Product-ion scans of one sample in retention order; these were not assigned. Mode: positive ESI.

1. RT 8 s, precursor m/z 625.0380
strong (>30%): 622.0291
medium (5-30%): 623.0323 540.0060
weak (<5%): 477.9896 558.0170 475.9942 393.9696 455.9872 415.9733 541.0098

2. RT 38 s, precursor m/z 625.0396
strong (>30%): 622.0289
medium (5-30%): 623.0322 540.0066
weak (<5%): 477.9896 558.0173 475.9934 393.9706 455.9871 413.9767 541.0083

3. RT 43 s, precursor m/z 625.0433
strong (>30%): 622.0291
medium (5-30%): 623.0319 540.0064
weak (<5%): 477.9887 558.0177 393.9708 475.9951 455.9869 415.9724 413.9765

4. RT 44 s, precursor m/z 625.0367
strong (>30%): 622.0293
medium (5-30%): 623.0322 540.0060
weak (<5%): 477.9894 558.0166 475.9939 393.9707 455.9879 413.9771 415.9727

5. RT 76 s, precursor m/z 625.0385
strong (>30%): 622.0294
medium (5-30%): 623.0323 540.0059
weak (<5%): 477.9903 558.0175 475.9934 393.9701 455.9879 415.9720 413.9763

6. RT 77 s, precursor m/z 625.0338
strong (>30%): 622.0293
medium (5-30%): 623.0320 540.0056
weak (<5%): 477.9896 558.0175 475.9930 393.9708 455.9880 415.9725 413.9776

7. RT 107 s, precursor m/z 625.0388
strong (>30%): 622.0289
medium (5-30%): 623.0322 540.0061
weak (<5%): 477.9892 558.0168 393.9706 475.9932 455.9873 541.0098 415.9737

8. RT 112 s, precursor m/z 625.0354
strong (>30%): 622.0291
medium (5-30%): 623.0322 540.0057
weak (<5%): 477.9901 558.0174 475.9944 393.9705 455.9879 413.9758 415.9720

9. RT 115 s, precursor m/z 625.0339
strong (>30%): 622.0289
medium (5-30%): 623.0314 540.0056
weak (<5%): 477.9893 558.0167 475.9923 393.9708 455.9872 415.9731 413.9768

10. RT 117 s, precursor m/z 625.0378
strong (>30%): 622.0291
medium (5-30%): 623.0323 540.0063
weak (<5%): 477.9897 558.0164 475.9934 393.9704 455.9878 541.0081 415.9734

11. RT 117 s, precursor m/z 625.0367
strong (>30%): 622.0289
medium (5-30%): 623.0320 540.0060
weak (<5%): 477.9899 558.0160 475.9939 393.9712 455.9879 415.9722 413.9773

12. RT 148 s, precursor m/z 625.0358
strong (>30%): 622.0292
medium (5-30%): 623.0320 540.0059
weak (<5%): 477.9898 558.0151 475.9943 393.9701 455.9865 413.9760 415.9724

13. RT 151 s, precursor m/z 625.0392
strong (>30%): 622.0291
medium (5-30%): 623.0319 540.0062
weak (<5%): 477.9891 558.0167 475.9934 393.9700 455.9876 541.0079 413.9753

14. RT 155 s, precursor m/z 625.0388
strong (>30%): 622.0293
medium (5-30%): 623.0320 540.0061
weak (<5%): 477.9899 558.0170 475.9938 393.9706 455.9871 413.9769 541.0064

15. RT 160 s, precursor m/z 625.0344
strong (>30%): 622.0290
medium (5-30%): 623.0320 540.0062
weak (<5%): 477.9896 558.0167 393.9698 475.9944 455.9880 541.0083 413.9786

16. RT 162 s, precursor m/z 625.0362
strong (>30%): 622.0287
medium (5-30%): 623.0316 540.0057
weak (<5%): 477.9897 558.0165 475.9948 393.9696 455.9873 415.9723 413.9771

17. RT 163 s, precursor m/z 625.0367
strong (>30%): 622.0288
medium (5-30%): 623.0322 540.0059
weak (<5%): 477.9896 558.0169 475.9945 455.9864 393.9707 413.9758 415.9728

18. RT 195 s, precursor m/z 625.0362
strong (>30%): 622.0287
medium (5-30%): 623.0316 540.0055
weak (<5%): 477.9885 558.0157 475.9936 393.9707 455.9871 415.9720 413.9774

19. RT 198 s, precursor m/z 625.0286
strong (>30%): 622.0291
medium (5-30%): 623.0320 540.0059
weak (<5%): 477.9887 558.0162 475.9934 393.9709 455.9865 415.9721 541.0092

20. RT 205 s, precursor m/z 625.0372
strong (>30%): 622.0290
medium (5-30%): 623.0318 540.0062
weak (<5%): 477.9895 558.0168 393.9705 475.9939 455.9879 415.9713 413.9770

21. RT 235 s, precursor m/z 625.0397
strong (>30%): 622.0287
medium (5-30%): 623.0320 540.0062
weak (<5%): 477.9890 558.0168 475.9936 393.9706 455.9873 413.9769 541.0079

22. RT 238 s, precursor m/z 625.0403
strong (>30%): 622.0291
medium (5-30%): 623.0318 540.0063
weak (<5%): 477.9896 558.0166 475.9936 393.9707 455.9874 541.0084 415.9722

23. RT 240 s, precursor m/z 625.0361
strong (>30%): 622.0294
medium (5-30%): 623.0320 540.0063
weak (<5%): 477.9892 558.0167 393.9710 475.9935 455.9878 413.9771 415.9729

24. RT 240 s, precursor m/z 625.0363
strong (>30%): 622.0289
medium (5-30%): 623.0319 540.0065
weak (<5%): 477.9891 558.0166 475.9936 393.9714 455.9884 415.9727 413.9777

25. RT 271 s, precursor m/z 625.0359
strong (>30%): 622.0289
medium (5-30%): 623.0320 540.0057
weak (<5%): 477.9897 558.0169 475.9934 393.9692 455.9883 415.9729 541.0090

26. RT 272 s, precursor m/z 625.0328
strong (>30%): 622.0291
medium (5-30%): 623.0319 540.0059
weak (<5%): 477.9893 558.0161 393.9708 475.9926 455.9879 415.9727 541.0082

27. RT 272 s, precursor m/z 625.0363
strong (>30%): 622.0294
medium (5-30%): 623.0320 540.0062
weak (<5%): 477.9894 558.0172 475.9930 455.9876 393.9702 413.9768 541.0087

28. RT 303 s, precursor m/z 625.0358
strong (>30%): 622.0291
medium (5-30%): 623.0320 540.0062
weak (<5%): 477.9896 558.0169 475.9937 393.9708 455.9872 415.9724 541.0088

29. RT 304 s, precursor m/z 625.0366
strong (>30%): 622.0289
medium (5-30%): 623.0319 540.0063
weak (<5%): 477.9898 558.0166 475.9939 393.9712 455.9865 413.9773 415.9737

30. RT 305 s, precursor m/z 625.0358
strong (>30%): 622.0290
medium (5-30%): 623.0317 540.0061
weak (<5%): 477.9896 558.0172 475.9939 393.9708 455.9875 415.9735 413.9773

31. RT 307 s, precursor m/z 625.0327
strong (>30%): 622.0290
medium (5-30%): 623.0318 540.0063
weak (<5%): 477.9898 558.0168 475.9931 393.9705 455.9870 415.9727 413.9763

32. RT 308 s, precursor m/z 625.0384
strong (>30%): 622.0289
medium (5-30%): 623.0318 540.0060
weak (<5%): 477.9898 558.0172 475.9943 393.9702 455.9876 415.9735 413.9757

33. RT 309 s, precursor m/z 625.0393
strong (>30%): 622.0289
medium (5-30%): 623.0317 540.0065
weak (<5%): 477.9888 558.0158 475.9931 393.9712 455.9872 413.9764 415.9734

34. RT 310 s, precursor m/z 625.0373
strong (>30%): 622.0287
medium (5-30%): 623.0319 540.0057
weak (<5%): 477.9884 558.0162 393.9716 475.9920 455.9872 541.0099 415.9724

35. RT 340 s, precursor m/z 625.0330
strong (>30%): 622.0289
medium (5-30%): 623.0314 540.0062
weak (<5%): 477.9907 558.0168 475.9944 393.9706 455.9868 413.9774 541.0085

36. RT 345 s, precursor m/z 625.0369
strong (>30%): 622.0290
medium (5-30%): 623.0316 540.0062
weak (<5%): 477.9894 558.0164 475.9941 393.9712 455.9878 413.9764 541.0087

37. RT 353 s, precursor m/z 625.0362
strong (>30%): 622.0290
medium (5-30%): 623.0316 540.0067
weak (<5%): 477.9901 558.0176 475.9939 393.9702 455.9879 415.9730 413.9763

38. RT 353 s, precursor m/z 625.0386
strong (>30%): 622.0289
medium (5-30%): 623.0319 540.0058
weak (<5%): 477.9894 558.0169 475.9935 393.9709 455.9868 413.9763 541.0071

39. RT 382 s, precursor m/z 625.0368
strong (>30%): 622.0292
medium (5-30%): 623.0322 540.0062
weak (<5%): 477.9898 558.0170 475.9944 393.9702 455.9876 413.9778 415.9723

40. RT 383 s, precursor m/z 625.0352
strong (>30%): 622.0289
medium (5-30%): 623.0316 540.0062
weak (<5%): 477.9895 558.0172 475.9936 393.9706 455.9873 413.9763 541.0091

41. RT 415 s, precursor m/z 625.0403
strong (>30%): 622.0290
medium (5-30%): 623.0316 540.0059
weak (<5%): 477.9888 558.0164 475.9934 455.9878 393.9698 415.9719 413.9770

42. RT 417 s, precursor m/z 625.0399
strong (>30%): 622.0291
medium (5-30%): 623.0318 540.0061
weak (<5%): 477.9894 558.0172 475.9928 393.9704 455.9871 415.9727 541.0092

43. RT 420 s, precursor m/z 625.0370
strong (>30%): 622.0291
medium (5-30%): 623.0320 540.0065
weak (<5%): 477.9890 558.0181 475.9934 455.9877 393.9709 413.9770 541.0085

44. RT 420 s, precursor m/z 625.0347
strong (>30%): 622.0287
medium (5-30%): 623.0316 540.0059
weak (<5%): 477.9892 558.0164 475.9936 455.9869 393.9707 415.9722 413.9770

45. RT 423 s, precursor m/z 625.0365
strong (>30%): 622.0290
medium (5-30%): 623.0317 540.0060
weak (<5%): 477.9888 558.0175 475.9937 455.9891 393.9713 541.0089 415.9725

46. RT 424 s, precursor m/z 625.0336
strong (>30%): 622.0289
medium (5-30%): 623.0316 540.0061
weak (<5%): 477.9890 558.0161 475.9934 393.9699 455.9878 415.9736 413.9760

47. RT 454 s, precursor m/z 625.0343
strong (>30%): 622.0291
medium (5-30%): 623.0317 540.0062
weak (<5%): 477.9893 558.0170 475.9932 393.9706 455.9869 541.0087 413.9764

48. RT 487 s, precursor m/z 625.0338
strong (>30%): 622.0287
medium (5-30%): 623.0315 540.0057
weak (<5%): 477.9895 558.0168 475.9935 393.9714 455.9873 541.0091 415.9731

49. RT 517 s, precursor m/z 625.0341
strong (>30%): 622.0289
medium (5-30%): 623.0317 540.0056
weak (<5%): 477.9885 558.0167 475.9941 393.9704 455.9887 413.9770 415.9724

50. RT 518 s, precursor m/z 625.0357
strong (>30%): 622.0290
medium (5-30%): 623.0323 540.0063
weak (<5%): 477.9893 558.0164 475.9941 393.9707 455.9861 413.9766 541.0096

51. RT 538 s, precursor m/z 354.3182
strong (>30%): 184.0738 264.2692
medium (5-30%): 124.9979 265.2726 185.0762
weak (<5%): 82.0663 86.0940

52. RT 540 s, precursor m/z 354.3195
strong (>30%): 184.0732 264.2681
medium (5-30%): 124.9986 265.2723 86.0987
weak (<5%): 185.0785

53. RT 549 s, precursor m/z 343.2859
strong (>30%): 184.0731 264.2694
medium (5-30%): 125.0003 265.2733 185.0764
weak (<5%): 256.2685 86.0963 82.0660

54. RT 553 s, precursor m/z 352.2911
strong (>30%): 184.0732 264.2689
medium (5-30%): 125.0007 265.2713 86.0967
weak (<5%): 185.0761 82.0666 236.2383 256.2654 266.2737

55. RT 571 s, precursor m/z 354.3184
strong (>30%): 184.0723 264.2686
medium (5-30%): 124.9992 265.2718 185.0775 236.2351 86.0958
weak (<5%): 75.0296

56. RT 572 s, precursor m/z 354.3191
strong (>30%): 184.0736 264.2703
medium (5-30%): 124.9992 265.2697 86.0941 117.0766
weak (<5%): 185.0766 113.0784 236.2387

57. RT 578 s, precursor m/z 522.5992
strong (>30%): 522.5964
medium (5-30%): 165.0905 191.1416 520.5792
weak (<5%): 166.0922

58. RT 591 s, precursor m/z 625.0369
strong (>30%): 622.0291
medium (5-30%): 623.0321 540.0061
weak (<5%): 477.9894 558.0165 475.9934 393.9701 455.9876 413.9767 415.9722

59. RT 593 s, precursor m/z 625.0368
strong (>30%): 622.0289
medium (5-30%): 623.0320 540.0060
weak (<5%): 477.9898 558.0165 475.9929 393.9700 455.9871 413.9771 415.9719

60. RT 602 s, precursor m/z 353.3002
strong (>30%): 184.0729
medium (5-30%): 264.2695 124.9993 185.0747

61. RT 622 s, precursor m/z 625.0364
strong (>30%): 622.0290
medium (5-30%): 623.0319 540.0057
weak (<5%): 558.0167 477.9884 475.9940 393.9706 455.9871 413.9773 415.9725

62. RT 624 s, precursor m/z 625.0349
strong (>30%): 622.0294
medium (5-30%): 623.0322 540.0062
weak (<5%): 477.9891 558.0167 475.9934 455.9879 393.9707 413.9765 415.9721

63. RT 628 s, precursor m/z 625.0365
strong (>30%): 622.0289
medium (5-30%): 623.0316 540.0059
weak (<5%): 477.9899 558.0171 475.9931 393.9707 455.9870 541.0085 415.9721

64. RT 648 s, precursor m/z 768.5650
strong (>30%): 307.2639 627.5349 628.5373
medium (5-30%): 263.2350 341.3053 677.9554 245.2252 677.4567 537.3326 308.2663

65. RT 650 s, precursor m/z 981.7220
strong (>30%): 307.2634 981.7178
medium (5-30%): 263.2371 308.2677 789.4459 133.0852 790.4403 245.2271 177.1135 309.2800

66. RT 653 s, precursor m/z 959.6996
strong (>30%): 307.2634
medium (5-30%): 959.7056 263.2365 133.0858 308.2682 245.2260 309.2739 707.3978 729.4067 745.4161

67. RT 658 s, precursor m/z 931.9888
strong (>30%): 307.2626
medium (5-30%): 931.9830 308.2679 263.2371 663.3666 133.0857 245.2280 816.9933 816.4965 685.8762

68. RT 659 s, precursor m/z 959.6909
strong (>30%): 307.2638 959.7033
medium (5-30%): 308.2673 263.2379 133.0853 729.4001 245.2252 309.2766 956.3382 860.5335

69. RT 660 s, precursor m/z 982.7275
strong (>30%): 307.2641 982.7203
medium (5-30%): 308.2673 263.2359 789.4481 133.0860 245.2284 309.2747 177.1117 147.1162

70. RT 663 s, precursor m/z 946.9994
strong (>30%): 307.2628 946.9910
medium (5-30%): 263.2365 308.2679 133.0857 245.2274 685.3837 838.5054 707.3943 309.2776

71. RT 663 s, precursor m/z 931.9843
strong (>30%): 307.2630 931.9863
medium (5-30%): 263.2360 308.2676 133.0871 245.2270 816.4919 663.3707 685.3804 685.8812

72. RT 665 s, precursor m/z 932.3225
strong (>30%): 307.2631 932.3123
medium (5-30%): 263.2395 245.2274 308.2687 133.0859 930.7068 685.8787 816.4894 685.3795

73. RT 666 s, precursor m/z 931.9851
strong (>30%): 307.2632 931.9835
medium (5-30%): 263.2374 308.2659 685.3785 245.2265 133.0871 663.3646 177.1134 816.4894

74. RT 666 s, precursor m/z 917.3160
strong (>30%): 307.2638 917.3062
medium (5-30%): 263.2360 133.0852 308.2691 245.2255 794.4765 641.3535 663.3679 794.9886

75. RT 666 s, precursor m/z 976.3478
strong (>30%): 307.2634 973.2203 976.3465
medium (5-30%): 263.2365 308.2644 972.7136 973.7202 245.2238 974.7380 974.2222

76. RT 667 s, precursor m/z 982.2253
strong (>30%): 307.2628 982.2245
medium (5-30%): 308.2670 263.2375 789.4468 245.2281 133.0871 177.1112 309.2735 790.4459

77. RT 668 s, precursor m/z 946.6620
strong (>30%): 307.2630 946.6656
medium (5-30%): 263.2378 308.2633 707.3974 245.2267 838.5015 685.3764 707.8956 133.0879

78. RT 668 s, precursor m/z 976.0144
strong (>30%): 307.2625 973.2186
medium (5-30%): 263.2371 976.0172 972.7166 973.7204 308.2668 974.2193 729.9073 245.2286

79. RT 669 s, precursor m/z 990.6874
strong (>30%): 307.2632 990.6829
medium (5-30%): 308.2648 263.2367 245.2259 751.4141 309.2761 177.1136 133.0874 904.5369

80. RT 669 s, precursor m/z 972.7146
strong (>30%): 307.2632
medium (5-30%): 263.2355 308.2690 972.7186 970.3435 971.0139 729.4063 133.0871 970.6773 245.2275

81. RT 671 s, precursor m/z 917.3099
strong (>30%): 307.2646 917.3142
medium (5-30%): 263.2380 308.2660 663.3690 133.0859 245.2285 794.4771 309.2770 663.8683

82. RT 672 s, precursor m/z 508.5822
strong (>30%): 508.5830
medium (5-30%): 282.2803 254.2470 506.5644 271.2732
weak (<5%): 299.3059 505.3317

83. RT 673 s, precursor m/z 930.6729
strong (>30%): 307.2618 263.2381
medium (5-30%): 308.2668 685.3805 816.4974 133.0847 663.3659 245.2257 663.8713 685.8791

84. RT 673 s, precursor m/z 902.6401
strong (>30%): 307.2634 902.6331
medium (5-30%): 308.2645 263.2363 133.0854 641.3575 245.2288 309.2783 641.8591 239.1505

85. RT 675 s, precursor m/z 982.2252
strong (>30%): 307.2628 982.2226
medium (5-30%): 263.2372 308.2668 789.4465 245.2268 309.2755 133.0859 790.4578 833.4682

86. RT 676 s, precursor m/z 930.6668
strong (>30%): 307.2634
medium (5-30%): 308.2651 263.2383 685.3837 816.9978 245.2264 685.8783 663.3678 133.0881 816.4934

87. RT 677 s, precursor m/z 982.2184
strong (>30%): 307.2634 982.2233
medium (5-30%): 308.2673 263.2368 789.4516 245.2265 790.4452 309.2791 133.0850 195.1230

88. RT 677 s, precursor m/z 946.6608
strong (>30%): 307.2632 946.6606
medium (5-30%): 263.2375 308.2660 685.3829 133.0868 245.2272 707.3926 707.8970 839.0093

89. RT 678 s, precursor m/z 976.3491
strong (>30%): 307.2632 976.3478 973.2131 263.2382
medium (5-30%): 973.7168 972.7133 308.2668 974.7278 974.2188 729.4097

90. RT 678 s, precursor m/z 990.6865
strong (>30%): 307.2630 990.6796
medium (5-30%): 263.2365 133.0877 308.2664 245.2267 751.4268 309.2778 751.9110 905.0560

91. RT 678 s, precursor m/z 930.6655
strong (>30%): 307.2632
medium (5-30%): 263.2379 308.2664 245.2264 816.4955 685.3797 663.3696 133.0849 685.8863 926.9880

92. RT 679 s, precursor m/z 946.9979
strong (>30%): 307.2635 946.9905 263.2384
medium (5-30%): 308.2678 838.5079 245.2259 707.3965 685.3773 133.0873 839.0104

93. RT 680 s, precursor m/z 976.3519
strong (>30%): 307.2643 976.3448 973.2156 263.2383 973.7194
medium (5-30%): 972.7160 308.2675 133.0847 789.4453 974.7328

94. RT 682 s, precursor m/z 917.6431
strong (>30%): 307.2627 917.6430
medium (5-30%): 263.2379 308.2672 245.2252 133.0875 641.3458 663.3719 663.8605 794.4783

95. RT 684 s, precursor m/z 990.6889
strong (>30%): 307.2628 990.6855 263.2377
medium (5-30%): 308.2680 245.2258 751.4174 905.0449 133.0864 904.5482 264.2383

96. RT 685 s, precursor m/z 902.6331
strong (>30%): 307.2625 902.6356
medium (5-30%): 263.2372 308.2672 245.2260 133.0873 89.0610 641.3561 309.2759 772.9666

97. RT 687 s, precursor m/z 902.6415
strong (>30%): 307.2634 902.6296
medium (5-30%): 308.2701 263.2387 245.2261 641.3534 133.0869 772.9687 309.2774 641.8526

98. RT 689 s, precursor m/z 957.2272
strong (>30%): 307.2626
medium (5-30%): 263.2366 245.2258 955.6682 308.2662 955.3330 707.3942 860.5227 745.4191 953.2216

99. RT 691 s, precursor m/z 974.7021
strong (>30%): 307.2646 972.7164 308.2670
medium (5-30%): 263.2354 245.2258 789.4469 729.4028 971.3472 751.4182 309.2774

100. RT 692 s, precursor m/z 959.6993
strong (>30%): 307.2624 959.7112
medium (5-30%): 308.2650 263.2369 745.4165 133.0871 245.2262 707.3999 956.3368 956.6700

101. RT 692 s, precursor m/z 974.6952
strong (>30%): 307.2629 972.7108 263.2372
medium (5-30%): 308.2644 245.2262 971.3504 971.0112 729.9075 309.2785 789.4478

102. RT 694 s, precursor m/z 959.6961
strong (>30%): 307.2640
medium (5-30%): 263.2357 308.2667 956.3383 245.2265 707.3940 745.4183 956.0036 956.6774 133.0869

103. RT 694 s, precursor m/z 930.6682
strong (>30%): 307.2639
medium (5-30%): 263.2379 308.2676 245.2278 685.3815 663.8679 663.3705 816.4913 685.8784 817.0009

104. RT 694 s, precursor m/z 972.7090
strong (>30%): 307.2634 972.7174
medium (5-30%): 308.2664 263.2360 970.6774 971.0190 245.2236 309.2819 970.3508 133.0856

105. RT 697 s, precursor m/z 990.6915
strong (>30%): 307.2623 990.6860 263.2374
medium (5-30%): 308.2672 905.0466 245.2311 309.2751 751.4203 773.4324 751.9272

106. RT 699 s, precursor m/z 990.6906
strong (>30%): 307.2639 990.6833
medium (5-30%): 308.2650 263.2383 905.0505 245.2289 133.0873 751.4219 773.4438 751.9222

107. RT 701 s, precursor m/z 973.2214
strong (>30%): 307.2640 973.2218
medium (5-30%): 263.2369 308.2656 970.6700 971.0114 133.0871 970.3398 245.2244 971.3506

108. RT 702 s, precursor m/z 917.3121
strong (>30%): 307.2628 917.3120 263.2377
medium (5-30%): 663.3657 308.2680 794.4767 794.9836 245.2259 663.8707 133.0869

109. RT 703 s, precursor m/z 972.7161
strong (>30%): 307.2633 972.7169
medium (5-30%): 308.2667 263.2371 970.6813 971.0119 970.3470 729.4079 245.2288 883.0318

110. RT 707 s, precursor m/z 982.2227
strong (>30%): 982.2250 307.2629
medium (5-30%): 263.2361 308.2664 789.4480 245.2265 980.3414 979.6807 133.0850 979.3508

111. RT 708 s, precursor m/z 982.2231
strong (>30%): 307.2632 982.2224
medium (5-30%): 308.2687 263.2356 789.4474 245.2268 309.2755 979.3486 264.2403 790.4509

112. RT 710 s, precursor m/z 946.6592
strong (>30%): 307.2639 946.6629
medium (5-30%): 263.2376 308.2672 707.3965 685.3816 839.0170 245.2245 838.5145 707.8949

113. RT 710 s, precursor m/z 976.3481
strong (>30%): 307.2635 973.2219 976.3412 973.7169 972.7198 263.2375
medium (5-30%): 974.7303 308.2666 729.4130 245.2253

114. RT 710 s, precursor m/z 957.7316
strong (>30%): 307.2633 263.2381
medium (5-30%): 955.6637 745.4214 308.2675 956.0019 955.3288 729.4089 707.3938 133.0866

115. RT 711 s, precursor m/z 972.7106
strong (>30%): 307.2644 972.7186 970.6746
medium (5-30%): 263.2358 308.2668 970.3470 971.0084 245.2266 970.0073 729.4093

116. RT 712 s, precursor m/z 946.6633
strong (>30%): 307.2631 946.6562
medium (5-30%): 263.2357 308.2657 685.3787 245.2267 838.5090 707.3851 839.0175 707.8932

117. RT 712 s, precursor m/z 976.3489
strong (>30%): 307.2635 976.3455 973.2180 973.7231 972.7164
medium (5-30%): 974.7292 263.2371 729.4064 974.2226 308.2668

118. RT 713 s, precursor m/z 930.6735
strong (>30%): 307.2644
medium (5-30%): 308.2685 245.2280 263.2379 927.3208 663.3657 816.9952 685.3707 133.0850 685.8860

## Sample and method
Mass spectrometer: maXis
Sample: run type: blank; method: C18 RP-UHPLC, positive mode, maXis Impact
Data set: GFOP - Food - Plate8 normalLQ
Repository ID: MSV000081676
